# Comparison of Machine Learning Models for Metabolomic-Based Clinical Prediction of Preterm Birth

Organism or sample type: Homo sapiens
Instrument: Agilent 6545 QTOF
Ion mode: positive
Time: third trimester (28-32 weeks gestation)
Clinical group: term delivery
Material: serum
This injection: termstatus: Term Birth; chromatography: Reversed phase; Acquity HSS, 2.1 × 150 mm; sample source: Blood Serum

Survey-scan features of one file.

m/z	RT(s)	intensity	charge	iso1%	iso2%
157.083	26	6.8e2	-	-	-
74.531	44	5.9e2	-	-	-
66.019	45	9.6e2	-	-	-
126.999	45	9.3e2	-	-	-
168.025	45	7.6e2	-	-	-
73.532	45	3.4e3	-	-	-
91.014	45	2.0e3	-	-	-
74.032	45	7.1e2	-	-	-
82.014	45	5.7e2	-	-	-
68.982	45	1.0e3	-	-	-
223.988	45	6.1e2	-	-	-
161.029	45	5.9e2	-	-	-
309.165	46	1.9e3	-	-	-
146.081	46	7.8e2	-	-	-
295.149	46	7.4e2	-	-	-
168.077	46	4.0e3	-	-	-
130.086	46	2.2e3	-	-	-
133.097	46	1.3e3	-	-	-
116.070	46	1.1e3	-	-	-
156.077	46	1.0e3	-	-	-
204.957	47	9.4e2	-	-	-
331.147	47	7.3e2	-	-	-
310.187	47	6.5e2	-	-	-
272.944	47	1.3e3	-	-	-
288.921	47	1.0e3	-	-	-
220.935	47	8.0e2	-	-	-
340.931	47	5.3e2	-	-	-
189.160	47	2.0e3	-	-	-
169.095	48	9.4e2	-	-	-
287.070	48	5.8e2	-	-	-
177.061	48	1.3e3	-	-	-
161.128	48	5.6e2	-	-	-
327.051	49	1.6e3	-	-	-
600.881	49	7.5e2	-	-	-
872.828	49	7.5e2	-	-	-
940.817	49	6.2e2	-	-	-
259.064	49	6.2e2	-	-	-
906.824	49	3.7e3	-	-	-
242.925	49	3.4e3	-	-	-
974.810	49	2.2e3	-	-	-
668.868	49	1.3e3	-	-	-
736.855	49	1.0e3	-	-	-
804.842	49	9.8e2	-	-	-
378.899	49	7.4e2	-	-	-
310.912	49	5.6e2	-	-	-
448.178	50	1.0e3	-	-	-
446.886	50	8.0e2	-	-	-
454.202	50	1.2e3	-	-	-
420.884	50	3.4e3	-	-	-
488.871	50	2.2e3	-	-	-
624.845	50	2.1e3	-	-	-
556.858	50	2.0e3	-	-	-
692.832	50	1.7e3	-	-	-
352.896	51	3.3e3	-	-	-
221.018	51	2.8e3	-	-	-
284.909	51	1.2e3	-	-	-
478.842	51	1.1e3	-	-	-
546.830	51	9.2e2	-	-	-
232.896	51	8.9e2	-	-	-
354.894	51	8.3e2	-	-	-
484.053	51	1.8e3	-	-	-
410.855	51	1.2e3	-	-	-
412.852	51	8.3e2	-	-	-
552.040	51	6.5e2	-	-	-
344.864	51	5.2e2	-	-	-
274.880	51	8.2e2	-	-	-
400.826	51	7.3e2	-	-	-
402.823	51	5.9e2	-	-	-
342.868	52	8.0e2	-	-	-
364.053	52	7.5e2	-	-	-
206.894	52	1.5e3	-	-	-
208.891	52	1.0e3	-	-	-
264.852	52	5.9e2	-	-	-
266.850	53	6.5e2	-	-	-
249.107	54	7.4e2	-	-	-
316.110	54	6.7e2	-	-	-
383.115	54	3.1e3	1	11	-
219.027	54	1.1e3	-	-	-
193.154	54	1.7e3	-	-	-
372.737	54	1.2e3	-	-	-
374.734	54	9.2e2	-	-	-
150.112	54	9.2e2	-	-	-
432.692	54	8.2e2	-	-	-
430.695	54	8.0e2	-	-	-
312.781	54	6.5e2	-	-	-
370.740	54	6.0e2	-	-	-
189.134	54	5.7e2	-	-	-
129.102	54	5.4e2	-	-	-
196.865	55	1.8e3	-	-	-
314.778	55	1.2e3	-	-	-
156.042	55	1.0e3	-	-	-
494.841	55	6.3e2	-	-	-
254.823	55	1.7e3	-	-	-
258.818	55	1.1e3	-	-	-
152.022	55	8.2e2	-	-	-
316.775	55	6.4e2	-	-	-
434.690	55	5.1e2	-	-	-
154.059	55	1.1e3	-	-	-
378.924	55	7.9e2	-	-	-
96.922	55	5.9e2	-	-	-
230.953	55	5.6e2	-	-	-
80.947	56	3.1e3	-	-	-
256.821	56	2.6e3	-	-	-
198.862	56	1.3e3	-	-	-
160.035	56	9.2e2	-	-	-
219.171	56	8.0e2	-	-	-
177.134	56	6.6e2	-	-	-
338.050	56	2.5e3	-	-	-
318.969	56	1.4e3	-	-	-
82.945	56	9.6e2	-	-	-
320.966	56	8.4e2	-	-	-
340.047	56	7.9e2	-	-	-
200.859	56	5.5e2	-	-	-
134.118	57	1.7e3	-	-	-
376.928	57	9.3e2	-	-	-
100.112	57	8.3e2	-	-	-
332.167	57	5.9e2	-	-	-
263.008	57	5.1e2	-	-	-
261.011	57	1.4e3	-	-	-
215.140	57	9.2e2	-	-	-
116.107	57	5.9e2	-	-	-
102.092	57	3.2e3	-	-	-
218.175	57	1.4e3	-	-	-
215.176	57	1.2e3	-	-	-
365.300	57	1.1e3	-	-	-
176.128	57	8.7e2	-	-	-
204.159	57	8.7e2	-	-	-
234.170	57	7.7e2	-	-	-
162.051	57	7.2e2	-	-	-
138.091	57	6.6e2	-	-	-
276.217	58	3.6e3	1	15	-
302.129	58	3.2e3	-	-	-
217.155	58	1.4e3	-	-	-
395.302	58	1.2e3	-	-	-
191.040	58	1.2e3	-	-	-
306.152	58	1.1e3	-	-	-
143.118	58	9.9e2	-	-	-
270.957	58	8.8e2	-	-	-
172.133	58	7.9e2	-	-	-
328.222	58	6.6e2	-	-	-
246.206	58	5.8e2	-	-	-
249.156	58	5.4e2	-	-	-
180.101	58	2.7e3	-	-	-
203.143	58	1.4e3	-	-	-
208.155	58	1.3e3	-	-	-
123.092	58	1.1e3	-	-	-
439.328	58	6.6e2	-	-	-
123.116	58	5.9e2	-	-	-
136.112	58	5.5e2	-	-	-
102.127	59	2.2e3	-	-	-
186.149	59	8.6e2	-	-	-
224.128	59	7.3e2	-	-	-
251.175	59	5.4e2	-	-	-
231.145	59	7.5e2	-	-	-
210.112	59	7.0e2	-	-	-
213.123	59	6.6e2	-	-	-
241.155	59	1.8e3	1	20	-
169.058	59	1.3e3	-	-	-
261.094	59	1.2e3	-	-	-
320.157	59	7.5e2	-	-	-
138.054	60	2.5e3	-	-	-
204.056	60	1.9e3	-	-	-
164.117	60	1.0e3	-	-	-
219.084	60	7.1e2	-	-	-
145.105	60	2.8e3	-	-	-
133.080	60	1.3e3	-	-	-
269.185	60	8.1e2	-	-	-
205.067	60	5.9e2	-	-	-
147.077	60	2.0e3	-	-	-
188.128	60	1.8e3	-	-	-
216.159	60	7.6e2	-	-	-
228.126	60	6.7e2	-	-	-
196.096	60	6.7e2	-	-	-
148.060	60	5.2e2	-	-	-
198.113	61	6.8e2	-	-	-
198.074	61	1.9e3	-	-	-
156.138	61	1.3e3	-	-	-
159.028	61	8.0e2	-	-	-
282.119	61	7.1e2	-	-	-
208.095	61	6.4e2	-	-	-
337.145	61	6.0e2	-	-	-
154.085	61	5.3e2	-	-	-
214.071	61	2.9e3	-	-	-
182.081	61	2.0e3	-	-	-
186.112	61	1.7e3	-	-	-
120.065	61	9.7e2	-	-	-
209.089	61	8.8e2	-	-	-
119.016	61	7.1e2	-	-	-
146.092	61	6.4e2	-	-	-
169.035	62	3.2e3	1	12	-
208.070	62	1.8e3	-	-	-
205.048	62	1.6e3	-	-	-
291.104	62	1.3e3	-	-	-
187.108	62	1.2e3	-	-	-
240.084	62	1.1e3	-	-	-
228.084	62	9.5e2	-	-	-
232.117	62	9.5e2	-	-	-
289.089	62	9.4e2	-	-	-
128.070	62	8.8e2	-	-	-
225.123	62	8.4e2	-	-	-
172.041	62	8.3e2	-	-	-
247.078	62	6.7e2	-	-	-
263.110	62	2.7e3	1	13	-
231.084	62	2.0e3	-	-	-
262.128	62	1.9e3	-	-	-
216.098	62	8.9e2	-	-	-
160.097	62	7.5e2	-	-	-
157.097	62	5.9e2	-	-	-
210.074	62	5.6e2	-	-	-
133.032	62	5.6e2	-	-	-
72.081	62	2.8e3	-	-	-
229.120	62	1.1e3	-	-	-
158.043	62	8.5e2	-	-	-
202.108	62	7.8e2	-	-	-
174.113	62	7.6e2	-	-	-
246.103	62	7.0e2	-	-	-
172.096	62	6.6e2	-	-	-
127.048	63	1.3e3	-	-	-
260.113	63	1.2e3	-	-	-
212.089	63	1.1e3	-	-	-
152.070	63	9.5e2	-	-	-
188.093	63	8.5e2	-	-	-
204.124	63	6.2e2	-	-	-
184.058	63	5.8e2	-	-	-
150.058	63	1.8e3	-	-	-
170.080	63	1.3e3	-	-	-
175.048	63	1.0e3	-	-	-
217.119	63	7.4e2	-	-	-
220.118	63	5.3e2	-	-	-
148.097	63	2.5e3	-	-	-
218.103	64	1.3e3	-	-	-
213.037	64	9.8e2	-	-	-
140.032	64	9.6e2	-	-	-
126.055	64	7.3e2	-	-	-
278.122	64	5.1e2	-	-	-
130.050	64	3.2e3	-	-	-
294.154	65	1.5e3	-	-	-
70.065	65	8.5e2	-	-	-
129.066	65	6.8e2	-	-	-
276.143	65	6.0e2	-	-	-
86.096	65	1.6e3	-	-	-
143.032	65	5.6e2	-	-	-
90.055	65	5.5e2	-	-	-
152.031	66	5.3e2	-	-	-
154.047	67	2.1e3	-	-	-
133.105	67	8.7e2	-	-	-
153.065	68	6.6e2	-	-	-
224.936	69	5.8e2	-	-	-
229.067	69	3.3e3	1	10	-
261.022	69	2.1e3	-	-	-
131.929	69	1.7e3	-	-	-
182.951	69	1.3e3	-	-	-
98.984	69	1.0e3	-	-	-
93.055	69	5.4e2	-	-	-
156.036	70	2.4e3	-	-	-
89.071	70	1.0e3	-	-	-
215.053	70	1.7e3	-	-	-
202.060	70	1.2e3	-	-	-
223.048	70	1.1e3	-	-	-
172.956	70	7.7e2	-	-	-
133.926	70	5.5e2	-	-	-
184.949	70	5.5e2	-	-	-
112.530	71	3.8e3	-	-	-
238.013	71	3.5e3	-	-	-
188.000	71	1.3e3	-	-	-
103.023	71	3.0e3	-	-	-
85.498	72	8.2e2	-	-	-
158.045	72	2.8e3	-	-	-
209.060	72	2.3e3	-	-	-
81.010	72	1.3e3	-	-	-
120.014	72	1.3e3	-	-	-
114.025	72	1.2e3	-	-	-
213.110	72	9.0e2	-	-	-
239.018	72	5.3e2	-	-	-
104.039	73	1.3e3	-	-	-
112.991	73	1.2e3	-	-	-
136.048	73	1.9e3	-	-	-
286.044	73	7.3e2	-	-	-
113.963	74	3.4e3	-	-	-
94.504	74	1.7e3	-	-	-
66.004	74	1.3e3	-	-	-
191.972	74	7.4e2	-	-	-
192.980	74	4.1e3	-	-	-
191.053	74	3.7e3	-	-	-
72.937	74	1.5e3	-	-	-
158.963	74	9.3e2	-	-	-
193.997	74	7.7e2	-	-	-
94.018	74	6.9e2	-	-	-
86.518	74	1.4e3	-	-	-
214.142	75	1.3e3	-	-	-
149.046	75	1.9e3	-	-	-
214.068	75	1.8e3	-	-	-
313.080	75	1.6e3	-	-	-
219.084	75	8.1e2	-	-	-
172.040	75	1.1e3	-	-	-
196.042	75	1.1e3	-	-	-
247.078	75	1.0e3	-	-	-
194.619	75	1.0e3	-	-	-
391.076	75	9.4e2	-	-	-
203.139	75	9.0e2	-	-	-
251.043	75	8.5e2	-	-	-
315.001	75	7.2e2	-	-	-
303.030	75	5.8e2	-	-	-
176.550	75	5.7e2	-	-	-
325.110	75	5.4e2	-	-	-
139.050	75	5.4e2	-	-	-
199.117	76	3.6e3	-	-	-
302.120	76	3.4e3	1	16	-
160.133	76	2.8e3	-	-	-
284.169	76	2.8e3	-	-	-
204.063	76	1.7e3	-	-	-
217.068	76	1.7e3	-	-	-
167.091	76	1.6e3	-	-	-
388.229	76	1.3e3	-	-	-
299.029	76	1.3e3	-	-	-
152.031	76	1.1e3	-	-	-
204.159	76	1.1e3	-	-	-
244.119	76	1.1e3	-	-	-
267.058	76	9.9e2	-	-	-
318.079	76	9.6e2	-	-	-
205.068	76	9.1e2	-	-	-
230.157	76	8.9e2	-	-	-
175.117	76	7.7e2	-	-	-
146.092	76	6.2e2	-	-	-
230.064	76	6.0e2	-	-	-
185.165	76	6.0e2	-	-	-
337.062	76	5.8e2	-	-	-
373.065	76	5.4e2	-	-	-
285.176	76	5.3e2	-	-	-
116.106	76	5.2e2	-	-	-
146.081	76	5.2e2	-	-	-
159.028	76	3.5e3	-	-	-
102.091	76	3.3e3	-	-	-
395.302	76	2.4e3	1	21	31
153.040	76	2.2e3	-	-	-
218.102	76	2.0e3	-	-	-
218.174	76	2.0e3	-	-	-
176.091	76	1.9e3	-	-	-
148.097	76	1.8e3	-	-	-
312.110	76	1.6e3	-	-	-
328.222	76	1.5e3	-	-	-
143.032	76	1.4e3	-	-	-
348.164	76	1.3e3	-	-	-
113.031	76	1.2e3	-	-	-
110.071	76	1.1e3	-	-	-
439.328	76	1.0e3	-	-	-
287.650	76	1.0e3	2	48	-
260.112	76	9.9e2	-	-	-
213.123	76	9.4e2	-	-	-
84.044	76	9.2e2	-	-	-
146.117	76	9.0e2	-	-	-
293.243	76	8.7e2	-	-	-
266.159	76	8.6e2	-	-	-
293.170	76	8.4e2	-	-	-
299.194	76	7.6e2	-	-	-
160.107	76	6.8e2	-	-	-
339.139	76	6.4e2	-	-	-
315.190	76	6.4e2	-	-	-
405.025	76	6.0e2	-	-	-
143.117	76	5.9e2	-	-	-
310.144	76	5.6e2	-	-	-
245.074	76	5.2e2	-	-	-
220.118	76	3.6e3	1	10	-
95.049	76	3.3e3	-	-	-
215.175	76	2.9e3	-	-	-
124.086	76	2.7e3	-	-	-
190.107	76	2.6e3	1	10	-
186.149	76	2.2e3	-	-	-
104.053	76	1.8e3	-	-	-
318.118	76	1.8e3	-	-	-
216.097	76	1.7e3	-	-	-
232.117	76	1.7e3	-	-	-
186.112	76	1.7e3	-	-	-
153.065	76	1.6e3	-	-	-
311.195	76	1.4e3	-	-	-
191.020	76	1.4e3	-	-	-
166.085	76	1.3e3	-	-	-
216.123	76	1.3e3	-	-	-
326.122	76	1.3e3	-	-	-
128.070	76	1.3e3	-	-	-
187.108	76	1.1e3	-	-	-
174.992	76	1.0e3	-	-	-
149.080	76	9.9e2	-	-	-
226.107	76	9.0e2	-	-	-
156.102	76	8.9e2	-	-	-
172.096	76	8.7e2	-	-	-
234.132	76	8.6e2	-	-	-
351.276	76	8.2e2	-	-	-
172.169	76	7.8e2	-	-	-
190.143	76	7.8e2	-	-	-
134.117	76	7.5e2	-	-	-
117.054	76	7.1e2	-	-	-
357.164	76	6.4e2	-	-	-
217.098	76	6.3e2	-	-	-
248.112	76	6.2e2	-	-	-
366.115	76	5.8e2	-	-	-
234.169	76	5.6e2	-	-	-
359.045	76	5.4e2	-	-	-
188.128	77	3.9e3	-	-	-
174.113	77	3.3e3	-	-	-
